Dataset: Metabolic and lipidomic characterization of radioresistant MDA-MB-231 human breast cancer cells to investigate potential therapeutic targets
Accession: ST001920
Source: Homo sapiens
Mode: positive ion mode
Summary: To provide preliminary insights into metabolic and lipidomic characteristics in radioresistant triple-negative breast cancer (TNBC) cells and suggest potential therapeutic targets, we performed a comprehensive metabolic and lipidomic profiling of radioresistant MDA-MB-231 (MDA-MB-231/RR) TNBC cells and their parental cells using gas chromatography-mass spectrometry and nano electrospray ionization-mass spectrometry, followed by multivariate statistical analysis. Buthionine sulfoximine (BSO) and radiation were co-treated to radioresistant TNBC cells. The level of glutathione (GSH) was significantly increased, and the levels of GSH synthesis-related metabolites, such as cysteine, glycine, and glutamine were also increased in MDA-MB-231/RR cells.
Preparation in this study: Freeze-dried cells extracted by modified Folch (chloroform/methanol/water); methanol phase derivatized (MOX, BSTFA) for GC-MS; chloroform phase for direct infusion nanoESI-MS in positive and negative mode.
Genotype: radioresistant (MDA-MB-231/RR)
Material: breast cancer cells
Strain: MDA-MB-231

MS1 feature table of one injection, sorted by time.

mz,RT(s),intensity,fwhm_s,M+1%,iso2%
815.4,103,2.8e4,1,-,-
985.6,103,2.3e4,1,79,-
824.2,103,2.1e4,9,-,-
584.7,103,3.9e4,1,36,-
687.0,103,2.7e4,14,-,-
894.7,103,2.7e4,4,-,-
833.5,103,2.5e4,6,-,-
583.1,103,2.1e4,9,-,-
910.7,103,2.1e4,1,-,-
789.3,103,3.8e4,1,-,-
1035.6,103,3.1e4,8,-,-
598.9,103,2.4e4,7,-,-
812.3,103,2.3e4,11,-,-
809.1,103,2.3e4,5,-,-
606.7,103,2.2e4,1,-,-
792.4,103,2.0e4,9,79,-
720.1,103,3.8e4,2,-,-
564.1,103,3.1e4,9,-,-
593.4,103,3.1e4,2,-,-
718.5,103,2.6e4,7,-,-
704.5,103,2.5e4,12,71,-
579.7,103,2.4e4,9,-,-
766.2,103,2.0e4,1,-,-
746.6,103,3.3e4,6,-,-
532.4,103,3.2e4,1,-,-
600.8,103,2.3e4,3,-,-
550.2,103,2.2e4,3,-,-
615.6,103,2.2e4,3,-,-
808.4,103,2.1e4,3,-,-
615.2,103,2.8e4,2,-,-
763.5,103,2.5e4,5,-,-
827.2,103,2.1e4,4,-,-
1168.6,103,2.0e4,2,-,-
758.9,103,4.2e4,5,-,-
626.0,103,2.8e4,4,-,-
808.7,103,2.5e4,7,-,-
596.7,103,2.3e4,10,-,-
642.8,103,2.2e4,5,-,-
522.6,103,2.1e4,16,-,-
632.9,103,2.0e4,7,-,-
720.6,104,3.5e4,6,-,-
799.4,104,3.3e4,8,-,-
641.3,104,3.0e4,4,-,-
732.2,104,2.9e4,2,-,-
823.6,104,2.6e4,6,-,-
1168.3,104,2.0e4,9,-,-
796.8,104,3.0e4,14,-,-
895.2,104,2.7e4,2,-,-
625.4,104,2.7e4,1,-,-
834.9,104,2.4e4,5,-,-
633.1,104,2.4e4,2,-,-
598.0,104,2.3e4,2,-,-
825.9,104,2.2e4,2,-,-
676.4,104,2.0e4,5,-,-
792.3,104,2.4e4,7,-,-
1041.9,104,2.1e4,2,-,-
798.3,104,3.4e4,7,-,-
810.4,104,2.6e4,7,-,-
640.3,104,2.3e4,5,-,-
842.2,104,2.0e4,5,81,-
832.8,104,3.3e4,9,-,-
773.1,104,2.4e4,5,-,-
823.5,104,2.4e4,13,-,-
744.4,104,2.1e4,3,-,-
615.0,104,3.3e4,8,-,-
832.9,104,3.2e4,6,-,-
612.7,104,3.1e4,12,-,-
607.0,104,3.1e4,13,-,-
827.9,104,2.8e4,3,61,-
623.0,104,2.8e4,13,-,-
896.8,104,2.6e4,4,-,-
532.6,104,2.2e4,1,-,-
835.3,104,2.2e4,6,-,-
763.7,104,2.1e4,5,-,-
845.1,104,2.0e4,1,-,-
614.5,104,2.7e4,7,-,-
841.6,104,2.1e4,1,-,-
584.3,104,2.0e4,2,-,-
827.4,104,2.0e4,10,-,-
758.9,104,3.4e4,3,-,-
1008.8,104,3.3e4,3,-,-
776.2,104,2.9e4,10,78,-
791.2,104,2.6e4,8,-,-
622.9,104,2.4e4,7,-,-
671.8,104,2.0e4,3,-,-
508.7,105,3.3e4,6,-,-
532.1,105,4.0e4,7,-,-
590.9,105,2.9e4,5,-,-
575.3,105,2.6e4,9,-,-
657.3,105,2.2e4,4,-,-
642.2,105,2.1e4,7,-,-
918.3,105,2.0e4,2,-,-
624.8,105,2.9e4,5,-,-
825.0,105,2.4e4,12,-,-
1088.2,105,2.0e4,2,-,-
758.2,105,3.9e4,5,-,-
817.5,105,3.1e4,2,-,-
600.5,105,2.2e4,3,-,-
816.9,105,4.3e4,8,-,-
820.7,105,3.4e4,8,-,-
985.4,105,3.4e4,4,53,-
774.5,105,2.9e4,6,-,-
685.1,105,2.6e4,6,-,-
598.5,105,2.2e4,4,-,-
798.0,105,2.8e4,5,-,-
685.5,105,2.0e4,2,-,-
796.3,105,2.9e4,3,-,-
591.8,105,2.9e4,6,-,-
641.4,105,2.5e4,3,-,-
782.5,105,2.4e4,3,-,-
812.6,105,2.2e4,16,-,-
808.1,105,2.1e4,3,-,-
780.4,105,2.0e4,5,-,-
832.9,105,3.0e4,6,85,-
686.1,105,2.7e4,7,-,-
791.6,105,2.2e4,1,-,-
777.2,105,2.2e4,5,-,-
821.7,105,2.1e4,4,-,-
799.1,106,2.6e4,4,-,-
821.6,106,2.0e4,2,-,-
594.4,106,4.1e4,3,-,-
684.1,106,2.9e4,3,-,-
769.4,106,2.3e4,8,-,-
824.0,106,2.1e4,4,-,-
812.0,106,2.0e4,3,-,-
784.5,106,3.7e4,10,-,-
795.5,106,2.5e4,8,-,-
719.4,106,2.1e4,5,-,-
563.3,106,3.4e4,1,-,-
704.3,106,2.3e4,8,-,-
522.6,106,2.3e4,11,-,-
718.4,106,2.3e4,6,-,-
522.5,106,2.2e4,4,-,-
843.8,106,2.0e4,5,-,-
768.1,106,2.0e4,2,-,-
584.7,106,3.6e4,1,-,-
1037.8,106,2.7e4,3,-,-
783.5,106,2.5e4,3,-,-
622.5,106,2.4e4,7,-,-
537.1,106,2.3e4,9,-,-
798.5,106,3.0e4,9,-,-
810.5,106,2.5e4,10,-,-
687.9,106,2.4e4,6,-,-
612.4,106,2.4e4,1,-,-
677.3,106,2.3e4,2,-,-
580.7,106,2.0e4,5,-,-
833.2,106,3.2e4,11,-,-
1035.0,106,2.6e4,10,-,-
734.2,106,2.5e4,2,-,-
1168.4,106,2.3e4,2,-,-
920.5,106,2.1e4,1,-,-
896.0,106,3.6e4,2,-,-
768.3,106,2.6e4,6,-,-
671.8,106,2.2e4,2,-,-
895.8,106,3.6e4,9,-,-
1037.0,106,2.7e4,8,-,-
849.5,106,2.2e4,1,72,-
564.5,106,2.1e4,5,-,-
752.5,106,2.0e4,2,-,-
732.7,107,4.0e4,1,-,-
734.6,107,3.6e4,6,-,-
596.0,107,3.1e4,12,-,-
719.9,107,2.3e4,3,-,-
1037.6,107,2.1e4,7,-,-
566.8,107,2.0e4,3,-,-
733.6,107,4.0e4,4,56,-
758.1,107,3.7e4,10,-,-
895.4,107,3.0e4,5,-,-
607.7,107,2.8e4,1,-,-
1014.7,107,2.4e4,1,-,-
775.7,107,2.3e4,4,-,-
776.0,107,2.2e4,3,-,-
598.5,107,2.1e4,6,-,-
609.7,107,4.1e4,4,-,-
789.8,107,3.2e4,4,-,-
614.6,107,2.6e4,5,-,-
748.4,107,2.6e4,8,-,-
627.3,107,2.4e4,4,-,-
600.1,107,2.1e4,2,-,-
821.8,107,2.1e4,2,-,-
584.8,107,4.1e4,1,-,-
563.2,107,3.6e4,5,-,-
612.0,107,3.4e4,7,-,-
1014.4,107,3.2e4,6,-,-
596.3,107,2.8e4,3,-,-
626.5,107,2.6e4,6,-,-
597.0,107,2.3e4,5,-,-
829.3,107,2.2e4,3,67,-
638.9,107,2.1e4,7,-,-
631.0,107,2.0e4,10,-,-
744.5,107,2.0e4,4,-,-
585.7,107,3.7e4,2,-,-
985.4,107,2.9e4,11,-,-
677.0,107,2.1e4,5,-,-
759.8,107,3.4e4,1,-,-
805.9,107,2.3e4,9,-,-
613.8,107,2.4e4,5,-,-
777.4,107,2.1e4,3,-,-
827.1,107,2.1e4,5,-,-
609.4,107,4.1e4,8,-,-
